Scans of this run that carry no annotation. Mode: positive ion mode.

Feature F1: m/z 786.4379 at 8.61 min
```text
169.0979 [5.9%]
244.1290 [47.1%]
245.1321 [11.2%]
331.1639 [82.2%]
332.1670 [18.4%]
402.2374 [16.6%]
403.2353 [7.4%]
430.2325 [100.0%]
431.2350 [21.4%]
432.2377 [6.9%]
543.3160 [23.4%]
629.3327 [5.3%]
```

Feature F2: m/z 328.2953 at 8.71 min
```text
208.1017 [13.6%]
215.1067 [12.4%]
238.1105 [68.1%]
239.1169 [16.9%]
245.1176 [23.4%]
257.1187 [16.9%]
259.1174 [25.7%]
268.1206 [87.8%]
269.1240 [10.2%]
275.1286 [24.6%]
277.1249 [17.3%]
289.1251 [13.3%]
298.1316 [100.0%]
299.1353 [12.1%]
```

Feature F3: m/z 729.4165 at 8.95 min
```text
187.1084 [26.0%]
300.1916 [8.1%]
331.1646 [83.6%]
332.1683 [19.0%]
402.2374 [8.1%]
430.2323 [100.0%]
431.2352 [33.7%]
432.2374 [4.3%]
543.3161 [10.1%]
```

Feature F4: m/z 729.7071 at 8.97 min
```text
187.1072 [20.6%]
300.1915 [8.2%]
303.1701 [4.3%]
331.1643 [79.3%]
332.1672 [16.0%]
402.2381 [8.7%]
403.2412 [4.8%]
430.2327 [100.0%]
431.2356 [22.6%]
432.2403 [4.6%]
543.3171 [10.7%]
544.3174 [7.3%]
```

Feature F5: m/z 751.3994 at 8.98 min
```text
302.1023 [3.3%]
331.1669 [3.3%]
430.2297 [7.4%]
432.2417 [3.5%]
545.3253 [3.7%]
680.3615 [8.1%]
751.3979 [100.0%]
```

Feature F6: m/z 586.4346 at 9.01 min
```text
236.1107 [100.0%]
237.1136 [19.5%]
238.1087 [7.6%]
277.1022 [15.8%]
293.0976 [17.2%]
293.1315 [43.5%]
294.1343 [11.8%]
```

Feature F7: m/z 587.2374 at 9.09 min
```text
170.0449 [6.2%]
236.1106 [100.0%]
237.1133 [20.5%]
238.1044 [11.3%]
265.1362 [11.0%]
277.1005 [14.0%]
293.1310 [59.6%]
294.1351 [10.9%]
295.1240 [4.8%]
364.1702 [4.9%]
```

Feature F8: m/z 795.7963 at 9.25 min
```text
236.1110 [83.5%]
237.1143 [13.4%]
238.1075 [4.1%]
293.1322 [100.0%]
294.1347 [16.5%]
295.1285 [5.7%]
380.1635 [18.9%]
381.1660 [4.3%]
398.1741 [26.7%]
399.1750 [5.7%]
```

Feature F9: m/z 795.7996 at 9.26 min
```text
236.1105 [71.0%]
237.1136 [12.5%]
238.1062 [4.2%]
293.1319 [100.0%]
294.1346 [18.2%]
295.1301 [6.0%]
380.1634 [22.7%]
381.1654 [5.6%]
398.1742 [38.6%]
399.1764 [7.9%]
```

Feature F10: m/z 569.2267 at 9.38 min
```text
216.0515 [6.3%]
236.1106 [100.0%]
237.1138 [23.6%]
238.1097 [11.0%]
265.1371 [8.9%]
277.1030 [53.4%]
293.1316 [52.7%]
294.1340 [12.5%]
569.2268 [8.3%]
```

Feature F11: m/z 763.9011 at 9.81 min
```text
236.1104 [100.0%]
237.1135 [19.3%]
254.1202 [5.9%]
293.1315 [76.6%]
294.1339 [22.0%]
295.1259 [4.6%]
382.1786 [35.2%]
383.1825 [6.6%]
404.1606 [10.1%]
```

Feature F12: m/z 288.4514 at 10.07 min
```text
270.2788 [100.0%]
```

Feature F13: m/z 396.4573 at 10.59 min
```text
236.1107 [100.0%]
237.1131 [17.0%]
238.1078 [4.5%]
250.1265 [17.0%]
265.1376 [5.3%]
293.1307 [4.7%]
```

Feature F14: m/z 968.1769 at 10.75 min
```text
211.1690 [12.7%]
231.1794 [10.2%]
287.1655 [17.4%]
325.2493 [13.3%]
438.3003 [16.8%]
439.2816 [22.1%]
440.2847 [11.8%]
456.3101 [67.5%]
457.2970 [42.8%]
458.3017 [18.5%]
474.3199 [100.0%]
475.3225 [32.3%]
913.5773 [10.6%]
931.5909 [14.9%]
```

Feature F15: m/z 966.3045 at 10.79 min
```text
360.2162 [4.4%]
438.2990 [13.2%]
456.3103 [64.6%]
457.3137 [18.2%]
458.3157 [4.3%]
474.3213 [100.0%]
475.3239 [30.1%]
476.3258 [6.2%]
```

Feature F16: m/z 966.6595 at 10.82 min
```text
438.2995 [11.2%]
456.3104 [55.2%]
457.3134 [15.5%]
474.3216 [100.0%]
475.3242 [28.2%]
476.3259 [5.1%]
```

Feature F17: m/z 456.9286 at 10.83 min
```text
171.1176 [44.3%]
185.1338 [46.6%]
191.1059 [48.1%]
195.1180 [56.5%]
197.1319 [48.1%]
207.1011 [42.0%]
209.1335 [39.7%]
214.1704 [42.0%]
224.1561 [39.7%]
253.1957 [45.8%]
287.1660 [74.8%]
355.2256 [55.0%]
438.2983 [71.8%]
439.2863 [100.0%]
```

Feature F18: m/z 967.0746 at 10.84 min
```text
438.2988 [11.2%]
439.2988 [4.2%]
456.3099 [56.3%]
457.3127 [15.9%]
474.3208 [100.0%]
475.3238 [29.2%]
476.3257 [6.1%]
```

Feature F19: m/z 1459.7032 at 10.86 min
```text
456.3096 [10.1%]
474.3201 [100.0%]
475.3232 [33.0%]
476.3254 [6.6%]
966.6265 [9.1%]
967.6336 [5.1%]
```

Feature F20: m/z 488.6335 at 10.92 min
```text
146.0824 [63.6%]
188.0911 [13.1%]
256.1559 [11.7%]
346.2368 [16.2%]
364.2462 [27.8%]
374.2328 [28.1%]
382.3087 [32.5%]
383.3123 [13.7%]
392.2424 [37.8%]
393.2435 [11.5%]
452.3150 [29.7%]
470.3248 [100.0%]
471.3291 [44.2%]
472.3272 [12.7%]
```

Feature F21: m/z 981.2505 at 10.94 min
```text
146.0817 [12.1%]
364.2480 [5.0%]
392.2427 [5.3%]
470.3242 [8.4%]
471.3299 [4.9%]
488.3352 [100.0%]
489.3395 [37.3%]
490.3410 [8.5%]
```

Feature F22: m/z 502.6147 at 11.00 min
```text
160.0972 [100.0%]
161.0996 [18.8%]
187.1473 [13.8%]
202.1073 [20.7%]
207.1023 [11.7%]
215.1428 [7.0%]
270.1678 [19.0%]
308.1884 [8.1%]
336.2185 [6.9%]
378.2643 [44.1%]
379.2700 [13.8%]
406.2581 [30.8%]
407.2647 [10.9%]
484.3400 [17.6%]
```

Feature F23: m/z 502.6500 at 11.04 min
```text
160.0973 [100.0%]
161.1002 [7.6%]
187.1484 [5.4%]
202.1077 [19.1%]
215.1430 [4.2%]
270.1705 [7.2%]
336.2155 [5.1%]
378.2635 [44.6%]
379.2657 [11.4%]
406.2577 [31.8%]
407.2629 [8.0%]
484.3413 [18.8%]
485.3446 [4.8%]
```

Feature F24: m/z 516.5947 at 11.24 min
```text
159.1194 [49.2%]
164.1143 [48.0%]
185.1320 [86.3%]
187.1486 [88.3%]
199.1483 [62.5%]
201.1647 [68.0%]
203.1415 [49.2%]
205.1590 [52.7%]
209.1342 [49.2%]
215.1425 [51.2%]
223.0958 [54.3%]
235.0974 [85.2%]
273.1481 [62.5%]
343.1883 [100.0%]
```

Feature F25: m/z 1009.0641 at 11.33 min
```text
515.2950 [30.7%]
516.3008 [12.9%]
516.3668 [100.0%]
517.3701 [35.3%]
518.3734 [9.1%]
```

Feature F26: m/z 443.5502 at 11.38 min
```text
175.1200 [100.0%]
200.1042 [38.4%]
217.1308 [52.4%]
366.2986 [96.3%]
383.3248 [45.1%]
408.3221 [98.8%]
409.3263 [43.9%]
425.3466 [62.2%]
```

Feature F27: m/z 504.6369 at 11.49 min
```text
160.0969 [100.0%]
161.1012 [14.2%]
187.1500 [20.2%]
202.1091 [25.5%]
209.0438 [19.0%]
211.1481 [10.6%]
229.1588 [10.6%]
270.1697 [10.4%]
350.2330 [12.4%]
378.2691 [11.0%]
486.3566 [11.2%]
```

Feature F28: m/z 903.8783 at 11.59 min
```text
311.2572 [100.0%]
312.2608 [34.1%]
313.2643 [4.9%]
452.2753 [17.4%]
453.2782 [7.6%]
```

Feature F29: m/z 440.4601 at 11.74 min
```text
243.2333 [11.1%]
268.2621 [5.8%]
299.2577 [100.0%]
300.2610 [22.3%]
301.2638 [4.6%]
```

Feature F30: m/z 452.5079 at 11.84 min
```text
237.2216 [5.0%]
280.2633 [17.9%]
281.2673 [4.3%]
311.2582 [100.0%]
312.2610 [23.3%]
```

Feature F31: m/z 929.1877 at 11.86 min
```text
216.0627 [4.2%]
280.2642 [5.9%]
311.2581 [78.7%]
312.2616 [16.1%]
313.2637 [5.2%]
391.2233 [9.8%]
434.2656 [23.5%]
435.2683 [7.5%]
452.2761 [100.0%]
453.2805 [31.9%]
454.2799 [5.7%]
474.2570 [4.0%]
```

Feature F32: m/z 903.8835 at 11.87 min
```text
216.0632 [5.1%]
311.2581 [43.6%]
312.2620 [11.1%]
391.2229 [7.0%]
427.3522 [12.0%]
434.2653 [23.9%]
452.2760 [100.0%]
453.2809 [25.7%]
454.2808 [5.3%]
```

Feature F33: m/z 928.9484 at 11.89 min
```text
216.0643 [4.9%]
280.2656 [6.9%]
311.2580 [83.5%]
312.2614 [13.8%]
313.2624 [5.2%]
391.2229 [10.3%]
434.2672 [24.3%]
435.2698 [6.5%]
452.2757 [100.0%]
453.2797 [33.9%]
454.2830 [5.8%]
474.2603 [5.6%]
```

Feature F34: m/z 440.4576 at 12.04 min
```text
268.2642 [13.8%]
299.2581 [100.0%]
300.2611 [23.9%]
```

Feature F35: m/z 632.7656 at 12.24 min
```text
222.0956 [17.8%]
250.1263 [100.0%]
251.1294 [18.5%]
278.1207 [28.0%]
396.2000 [8.3%]
424.1909 [12.6%]
442.2027 [18.9%]
443.2057 [8.5%]
460.2150 [12.3%]
560.3179 [15.4%]
578.3276 [15.7%]
596.3392 [32.3%]
597.3411 [11.9%]
614.3493 [16.8%]
```

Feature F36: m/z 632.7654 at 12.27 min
```text
222.0946 [15.6%]
250.1260 [100.0%]
251.1308 [14.4%]
278.1220 [23.8%]
396.1989 [6.2%]
414.2096 [11.9%]
424.1930 [9.1%]
442.2028 [17.4%]
460.2135 [16.3%]
560.3156 [6.7%]
578.3276 [10.6%]
596.3386 [26.9%]
597.3419 [6.7%]
614.3497 [19.9%]
```

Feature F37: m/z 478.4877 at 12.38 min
```text
216.0637 [5.5%]
263.2370 [4.1%]
306.2800 [22.4%]
337.2730 [100.0%]
338.2764 [24.3%]
339.2785 [4.0%]
```

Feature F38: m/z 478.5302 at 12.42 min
```text
263.2365 [6.4%]
306.2784 [16.9%]
307.2823 [5.0%]
311.2562 [13.2%]
337.2732 [100.0%]
338.2762 [36.0%]
339.2774 [4.0%]
```

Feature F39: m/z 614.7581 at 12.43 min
```text
250.1260 [100.0%]
251.1300 [20.0%]
266.1216 [7.5%]
278.1212 [31.8%]
354.1890 [10.7%]
355.1913 [8.2%]
372.1982 [14.5%]
414.2086 [12.3%]
442.2022 [11.6%]
460.2139 [19.2%]
578.3289 [14.1%]
579.3293 [9.0%]
596.3388 [29.0%]
597.3423 [14.7%]
```

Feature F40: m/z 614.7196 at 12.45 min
```text
250.1260 [100.0%]
251.1289 [19.2%]
252.1216 [8.4%]
268.1366 [10.3%]
278.1205 [23.5%]
296.1314 [9.7%]
354.1894 [15.4%]
372.1983 [11.3%]
396.1977 [13.3%]
442.2042 [11.1%]
460.2140 [21.1%]
578.3275 [20.2%]
596.3387 [28.0%]
597.3408 [14.1%]
```

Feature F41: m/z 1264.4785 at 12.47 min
```text
578.3278 [8.8%]
596.3389 [62.9%]
597.3418 [23.3%]
598.3416 [7.5%]
614.3495 [100.0%]
615.3522 [33.3%]
616.3530 [9.7%]
```

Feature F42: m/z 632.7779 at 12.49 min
```text
250.1265 [100.0%]
251.1296 [21.7%]
278.1204 [30.1%]
354.1880 [12.8%]
372.1985 [13.7%]
442.2031 [12.2%]
460.2140 [22.8%]
560.3179 [8.7%]
578.3280 [21.5%]
579.3325 [9.3%]
596.3395 [35.5%]
597.3423 [14.4%]
614.3503 [37.6%]
615.3536 [13.2%]
```

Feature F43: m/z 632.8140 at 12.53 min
```text
250.1266 [100.0%]
251.1302 [19.7%]
266.1227 [11.0%]
278.1221 [23.1%]
354.1863 [13.0%]
372.1980 [20.4%]
442.2035 [16.8%]
460.2128 [24.5%]
495.4779 [9.2%]
578.3284 [19.6%]
596.3381 [33.1%]
597.3427 [10.0%]
614.3483 [47.0%]
615.3516 [18.4%]
```

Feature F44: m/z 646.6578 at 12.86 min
```text
250.1260 [100.0%]
251.1292 [13.5%]
268.1351 [9.2%]
278.1199 [14.1%]
386.2143 [9.7%]
410.2131 [12.4%]
456.2182 [11.9%]
474.2279 [23.8%]
592.3446 [27.2%]
593.3452 [9.0%]
610.3542 [36.4%]
611.3572 [18.5%]
628.3648 [24.0%]
629.3676 [12.4%]
```

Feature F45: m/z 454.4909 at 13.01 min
```text
282.2783 [18.8%]
313.2730 [100.0%]
314.2777 [24.7%]
```

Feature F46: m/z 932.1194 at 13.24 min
```text
193.1588 [36.1%]
199.1488 [22.5%]
201.1637 [42.2%]
215.1799 [34.2%]
217.1221 [23.4%]
241.1949 [28.1%]
439.2828 [35.9%]
457.2931 [37.8%]
799.4776 [24.4%]
817.4879 [33.5%]
895.5710 [51.9%]
896.5737 [37.2%]
913.5810 [100.0%]
914.5841 [63.5%]
```

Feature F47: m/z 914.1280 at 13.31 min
```text
191.1436 [41.1%]
193.1586 [52.2%]
199.1481 [42.0%]
201.1647 [53.4%]
325.1796 [40.1%]
343.1905 [37.3%]
421.2723 [51.4%]
439.2834 [86.8%]
455.2778 [59.9%]
457.2921 [78.5%]
799.4768 [40.7%]
877.5560 [47.2%]
895.5710 [100.0%]
896.5721 [69.8%]
```

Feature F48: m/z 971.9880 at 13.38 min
```text
401.1943 [4.6%]
497.2858 [100.0%]
498.2887 [44.8%]
499.2939 [12.3%]
```

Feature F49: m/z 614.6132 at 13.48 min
```text
250.1260 [100.0%]
251.1310 [21.8%]
266.1216 [10.3%]
268.1369 [25.4%]
269.1395 [10.1%]
278.1203 [30.2%]
442.2033 [32.8%]
443.2085 [12.0%]
460.2141 [58.3%]
461.2149 [20.2%]
578.3266 [20.6%]
579.3323 [10.1%]
596.3380 [99.7%]
597.3428 [27.2%]
```

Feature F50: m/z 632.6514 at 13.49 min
```text
250.1264 [100.0%]
251.1290 [15.7%]
268.1364 [24.8%]
278.1207 [23.5%]
442.2038 [20.9%]
443.2067 [6.0%]
460.2146 [42.2%]
461.2163 [12.5%]
578.3278 [15.4%]
579.3318 [6.1%]
596.3392 [51.9%]
597.3423 [21.4%]
614.3491 [31.2%]
615.3522 [9.7%]
```

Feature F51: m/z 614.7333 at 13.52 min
```text
250.1265 [100.0%]
251.1285 [14.5%]
268.1367 [28.0%]
278.1206 [23.4%]
296.1316 [6.4%]
442.2034 [28.6%]
443.2072 [7.5%]
460.2144 [44.2%]
461.2175 [15.1%]
578.3275 [13.3%]
579.3321 [6.1%]
596.3393 [81.6%]
597.3420 [32.6%]
598.3412 [8.3%]
```

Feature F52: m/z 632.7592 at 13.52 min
```text
250.1269 [100.0%]
251.1293 [15.9%]
266.1210 [6.4%]
268.1369 [25.1%]
278.1209 [17.6%]
442.2041 [23.4%]
443.2076 [6.5%]
460.2149 [39.6%]
461.2173 [10.9%]
578.3282 [11.8%]
596.3406 [52.1%]
597.3434 [20.7%]
614.3503 [27.3%]
615.3532 [11.9%]
```

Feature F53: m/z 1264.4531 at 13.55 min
```text
596.3391 [40.4%]
597.3423 [14.2%]
598.3431 [5.0%]
614.3506 [100.0%]
615.3531 [39.1%]
616.3516 [11.6%]
632.3615 [4.5%]
```

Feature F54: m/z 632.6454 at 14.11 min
```text
250.1266 [100.0%]
251.1293 [17.4%]
266.1211 [15.6%]
278.1205 [32.9%]
354.1880 [18.8%]
372.1985 [26.2%]
430.2038 [13.0%]
442.2039 [14.2%]
460.2151 [17.3%]
560.3173 [13.0%]
578.3288 [42.5%]
579.3317 [16.7%]
596.3397 [63.8%]
597.3424 [26.4%]
```

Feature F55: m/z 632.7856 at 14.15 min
```text
250.1260 [100.0%]
268.1365 [15.1%]
278.1213 [34.7%]
354.1883 [17.8%]
372.1986 [21.3%]
430.2033 [16.1%]
442.2037 [13.3%]
460.2151 [16.6%]
560.3176 [20.9%]
578.3286 [52.1%]
579.3325 [20.5%]
596.3393 [79.8%]
597.3422 [38.2%]
614.3495 [12.4%]
```

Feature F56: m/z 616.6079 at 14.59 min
```text
250.1263 [89.5%]
251.1289 [15.5%]
266.1205 [11.2%]
268.1367 [23.7%]
278.1211 [16.1%]
372.1969 [8.5%]
426.2090 [37.2%]
444.2195 [100.0%]
445.2228 [26.7%]
562.3328 [10.4%]
580.3442 [21.2%]
581.3472 [8.9%]
598.3547 [58.6%]
599.3580 [26.7%]
```

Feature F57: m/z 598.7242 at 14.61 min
```text
250.1262 [99.5%]
251.1280 [18.9%]
268.1360 [27.6%]
278.1214 [26.7%]
296.1313 [13.3%]
372.1965 [12.3%]
426.2089 [35.0%]
427.2105 [17.4%]
444.2183 [100.0%]
445.2220 [26.9%]
446.2179 [14.3%]
562.3337 [17.3%]
580.3439 [43.3%]
581.3456 [25.9%]
```

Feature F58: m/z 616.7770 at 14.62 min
```text
250.1263 [89.4%]
251.1293 [12.7%]
266.1210 [12.7%]
268.1366 [28.3%]
278.1207 [17.3%]
296.1312 [11.0%]
372.1976 [10.7%]
426.2085 [35.6%]
427.2120 [12.3%]
444.2198 [100.0%]
445.2227 [26.9%]
580.3433 [21.4%]
598.3553 [51.5%]
599.3577 [22.7%]
```

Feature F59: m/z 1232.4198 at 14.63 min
```text
444.2192 [24.2%]
445.2207 [5.9%]
462.2258 [4.0%]
580.3436 [17.8%]
581.3451 [7.6%]
598.3547 [100.0%]
599.3577 [52.9%]
600.3573 [15.3%]
```

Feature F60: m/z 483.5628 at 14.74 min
```text
290.1486 [9.6%]
325.2134 [5.4%]
369.2020 [5.9%]
387.2132 [100.0%]
388.2162 [28.5%]
421.3057 [5.0%]
465.2948 [4.3%]
```

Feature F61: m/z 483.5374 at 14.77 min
```text
250.1391 [5.9%]
275.1238 [6.1%]
313.2730 [5.7%]
325.2144 [7.7%]
387.2133 [100.0%]
388.2179 [23.9%]
389.2169 [4.7%]
421.3095 [6.9%]
443.3154 [14.7%]
461.3297 [14.6%]
462.3273 [6.5%]
```

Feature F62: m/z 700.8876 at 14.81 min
```text
263.2354 [5.8%]
279.2709 [6.1%]
306.2826 [6.8%]
395.2523 [5.4%]
533.4929 [10.7%]
558.5256 [5.3%]
559.5073 [100.0%]
560.5107 [55.4%]
561.5171 [11.0%]
```

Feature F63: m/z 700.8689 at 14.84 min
```text
261.2583 [4.8%]
263.2351 [5.4%]
279.2692 [10.2%]
306.2794 [9.1%]
307.2825 [4.6%]
533.4890 [8.1%]
558.5212 [9.9%]
559.5069 [100.0%]
560.5104 [44.1%]
561.5148 [9.5%]
636.4916 [4.8%]
```

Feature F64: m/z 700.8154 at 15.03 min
```text
279.2696 [5.9%]
306.2783 [11.0%]
533.4938 [6.9%]
559.5079 [100.0%]
560.5106 [29.7%]
561.5146 [10.4%]
674.5076 [4.1%]
```

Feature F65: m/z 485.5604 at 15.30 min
```text
423.3225 [100.0%]
425.3004 [43.5%]
467.3116 [44.2%]
```

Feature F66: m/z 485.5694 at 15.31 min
```text
389.2278 [17.7%]
423.3244 [23.5%]
463.3411 [100.0%]
464.3458 [33.6%]
```

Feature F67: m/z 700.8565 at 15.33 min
```text
279.2684 [6.6%]
280.2680 [5.4%]
306.2796 [9.2%]
321.2784 [5.4%]
515.9250 [7.9%]
533.4925 [7.0%]
558.5225 [6.3%]
559.5078 [100.0%]
560.5101 [33.6%]
561.5153 [14.1%]
```

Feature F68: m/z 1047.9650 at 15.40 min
```text
465.1642 [11.2%]
479.2342 [7.9%]
498.2519 [10.3%]
533.4922 [15.0%]
534.4952 [12.8%]
573.2673 [10.4%]
879.4406 [13.4%]
939.4709 [100.0%]
940.4742 [60.0%]
941.4766 [32.7%]
1029.5566 [16.8%]
1030.5640 [13.4%]
```

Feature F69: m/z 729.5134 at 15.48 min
```text
285.2574 [33.0%]
302.2847 [22.4%]
362.3051 [15.6%]
364.3208 [23.9%]
559.5070 [42.3%]
560.5126 [12.6%]
568.5083 [17.1%]
570.5226 [40.5%]
571.5255 [19.8%]
586.5182 [49.3%]
587.5218 [26.9%]
588.5340 [100.0%]
589.5364 [48.7%]
590.5458 [15.9%]
```

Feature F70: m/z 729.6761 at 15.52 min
```text
285.2583 [21.2%]
302.2848 [18.1%]
362.3036 [12.4%]
364.3199 [14.3%]
559.5068 [31.9%]
560.5105 [14.8%]
568.5085 [21.1%]
570.5213 [44.0%]
571.5258 [15.3%]
586.5168 [35.9%]
587.5210 [17.2%]
588.5329 [100.0%]
589.5372 [35.1%]
590.5453 [10.6%]
```

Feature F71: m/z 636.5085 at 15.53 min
```text
268.2635 [7.5%]
269.2838 [14.1%]
365.2433 [6.2%]
369.2422 [5.2%]
412.2724 [5.0%]
495.4757 [100.0%]
496.4789 [38.5%]
593.4903 [9.2%]
594.4924 [5.0%]
```

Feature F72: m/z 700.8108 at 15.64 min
```text
279.2644 [6.3%]
306.2802 [6.4%]
313.2762 [5.4%]
533.4923 [13.5%]
559.5078 [100.0%]
560.5097 [43.6%]
561.5120 [14.2%]
```

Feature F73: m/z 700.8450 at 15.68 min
```text
261.2583 [4.2%]
279.2682 [7.1%]
306.2776 [9.6%]
307.2814 [5.8%]
395.2593 [5.7%]
533.4919 [8.1%]
558.5212 [5.4%]
559.5074 [100.0%]
560.5100 [38.8%]
561.5128 [10.2%]
```

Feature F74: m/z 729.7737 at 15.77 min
```text
285.2574 [26.9%]
302.2845 [22.4%]
364.3205 [20.8%]
559.5076 [27.6%]
560.5091 [12.1%]
568.5079 [12.0%]
570.5236 [42.2%]
571.5269 [17.2%]
572.5315 [10.7%]
586.5184 [22.0%]
587.5209 [17.2%]
588.5347 [100.0%]
589.5370 [45.5%]
590.5415 [18.3%]
```

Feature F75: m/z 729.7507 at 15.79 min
```text
207.2124 [9.2%]
285.2574 [22.1%]
302.2830 [15.1%]
364.3196 [22.8%]
559.5063 [36.7%]
560.5110 [17.3%]
568.5093 [15.3%]
570.5218 [36.3%]
571.5264 [19.5%]
586.5183 [20.8%]
587.5209 [14.8%]
588.5338 [100.0%]
589.5373 [51.5%]
590.5450 [16.9%]
```

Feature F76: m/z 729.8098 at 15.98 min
```text
285.2579 [23.6%]
286.2628 [8.5%]
302.2834 [20.6%]
364.3195 [25.8%]
559.5063 [20.5%]
560.5096 [10.6%]
568.5082 [9.4%]
570.5213 [44.0%]
571.5250 [15.1%]
586.5172 [18.8%]
587.5215 [12.4%]
588.5331 [100.0%]
589.5363 [37.0%]
590.5420 [11.2%]
```

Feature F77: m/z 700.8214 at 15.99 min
```text
279.2653 [7.3%]
306.2781 [7.1%]
533.4931 [7.7%]
559.5074 [100.0%]
560.5116 [39.3%]
561.5137 [16.3%]
```

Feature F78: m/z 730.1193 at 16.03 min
```text
207.2113 [9.7%]
285.2575 [24.3%]
302.2830 [18.9%]
304.2968 [8.1%]
364.3198 [18.5%]
559.5077 [17.6%]
568.5064 [9.3%]
570.5230 [37.1%]
571.5272 [16.3%]
586.5171 [14.4%]
587.5232 [8.0%]
588.5338 [100.0%]
589.5366 [46.2%]
590.5407 [13.0%]
```

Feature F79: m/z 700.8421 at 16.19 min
```text
279.2701 [8.0%]
306.2789 [12.5%]
307.2835 [5.0%]
395.2522 [6.0%]
533.4935 [9.0%]
559.5067 [100.0%]
560.5106 [45.6%]
561.5161 [11.4%]
```

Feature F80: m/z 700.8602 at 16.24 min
```text
279.2703 [4.4%]
306.2785 [8.0%]
438.3017 [4.2%]
533.4930 [5.1%]
559.5076 [100.0%]
560.5123 [30.4%]
561.5135 [14.6%]
```

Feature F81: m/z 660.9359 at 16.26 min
```text
173.0220 [9.3%]
205.1970 [8.6%]
261.2593 [17.0%]
263.2722 [11.8%]
279.2681 [35.4%]
280.2700 [13.9%]
281.2846 [15.5%]
297.2806 [9.5%]
395.2538 [39.6%]
519.5153 [9.6%]
521.4919 [17.8%]
617.4885 [100.0%]
618.4914 [49.7%]
619.4960 [11.2%]
```

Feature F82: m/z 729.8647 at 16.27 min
```text
285.2581 [16.8%]
286.2635 [8.8%]
302.2828 [12.0%]
304.3002 [9.0%]
362.3050 [7.4%]
364.3210 [16.3%]
559.5055 [17.9%]
560.5093 [8.0%]
570.5229 [38.3%]
571.5258 [16.0%]
586.5156 [11.2%]
588.5336 [100.0%]
589.5361 [49.0%]
590.5432 [14.2%]
```

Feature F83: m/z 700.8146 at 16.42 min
```text
279.2679 [4.4%]
306.2783 [12.0%]
307.2815 [4.5%]
533.4886 [5.5%]
559.5068 [100.0%]
560.5084 [29.1%]
561.5182 [8.6%]
660.5322 [10.4%]
661.5345 [5.5%]
```

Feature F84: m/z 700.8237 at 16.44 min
```text
237.2195 [4.2%]
245.2286 [4.3%]
261.2574 [4.6%]
279.2686 [5.5%]
304.3020 [4.5%]
306.2775 [10.4%]
533.4908 [7.1%]
557.4925 [4.2%]
559.5065 [100.0%]
560.5101 [46.0%]
561.5149 [12.7%]
636.5190 [4.1%]
660.5308 [14.5%]
661.5314 [9.1%]
```

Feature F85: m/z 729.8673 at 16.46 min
```text
285.2576 [19.6%]
302.2846 [14.5%]
304.2990 [9.2%]
362.3039 [9.9%]
364.3204 [16.8%]
552.5095 [8.4%]
559.5059 [16.3%]
568.5069 [10.6%]
570.5231 [40.8%]
571.5256 [25.3%]
586.5170 [14.2%]
588.5323 [100.0%]
589.5366 [36.2%]
590.5427 [11.7%]
```

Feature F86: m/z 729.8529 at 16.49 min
```text
285.2574 [18.5%]
286.2614 [8.1%]
302.2840 [12.0%]
362.3061 [9.1%]
364.3207 [18.8%]
559.5072 [17.2%]
560.5102 [8.1%]
570.5225 [38.8%]
571.5253 [16.8%]
586.5176 [14.5%]
588.5331 [100.0%]
589.5372 [39.1%]
590.5422 [16.9%]
660.5318 [9.3%]
```

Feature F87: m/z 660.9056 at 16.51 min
```text
193.1955 [6.9%]
261.2575 [14.2%]
279.2678 [53.4%]
280.2701 [9.1%]
281.2823 [11.6%]
297.2788 [11.4%]
377.2427 [10.9%]
395.2542 [36.0%]
396.2563 [11.2%]
519.5116 [7.0%]
521.4908 [19.2%]
522.4937 [8.2%]
617.4884 [100.0%]
618.4918 [41.5%]
```

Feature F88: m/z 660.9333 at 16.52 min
```text
173.0212 [13.4%]
179.1802 [8.0%]
261.2578 [10.5%]
263.2745 [11.7%]
279.2684 [39.7%]
280.2684 [11.8%]
281.2825 [8.6%]
297.2768 [12.5%]
395.2555 [30.8%]
521.4910 [16.3%]
522.4965 [9.1%]
617.4889 [100.0%]
618.4922 [41.5%]
619.4986 [9.8%]
```

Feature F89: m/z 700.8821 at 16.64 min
```text
261.2561 [6.5%]
279.2683 [8.0%]
304.2997 [6.6%]
306.2788 [13.4%]
321.2745 [4.9%]
395.2537 [4.6%]
533.4924 [7.9%]
558.5203 [5.1%]
559.5071 [100.0%]
560.5097 [46.9%]
561.5175 [8.7%]
660.5333 [12.7%]
661.5345 [11.7%]
```

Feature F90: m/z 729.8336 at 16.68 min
```text
285.2575 [24.0%]
302.2830 [12.9%]
304.3006 [11.5%]
362.3047 [13.1%]
364.3197 [15.7%]
552.5130 [11.6%]
559.5070 [20.8%]
570.5229 [42.7%]
571.5267 [23.2%]
586.5153 [14.9%]
588.5330 [100.0%]
589.5369 [43.8%]
590.5414 [14.9%]
660.5317 [15.5%]
```

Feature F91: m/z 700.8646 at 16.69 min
```text
263.2389 [6.3%]
279.2694 [8.2%]
306.2780 [14.8%]
332.2924 [5.8%]
438.2946 [5.2%]
533.4874 [12.4%]
540.5126 [5.0%]
558.5195 [6.5%]
559.5081 [100.0%]
560.5110 [53.0%]
561.5184 [9.3%]
570.5219 [5.4%]
588.5319 [15.6%]
589.5351 [6.4%]
```

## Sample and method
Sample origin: Sorangium cellulosum
MS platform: maXis 4G
Medium: H medium
Strain: So ceGT47
Extract: culture extract
Method: auto-MS2
Study: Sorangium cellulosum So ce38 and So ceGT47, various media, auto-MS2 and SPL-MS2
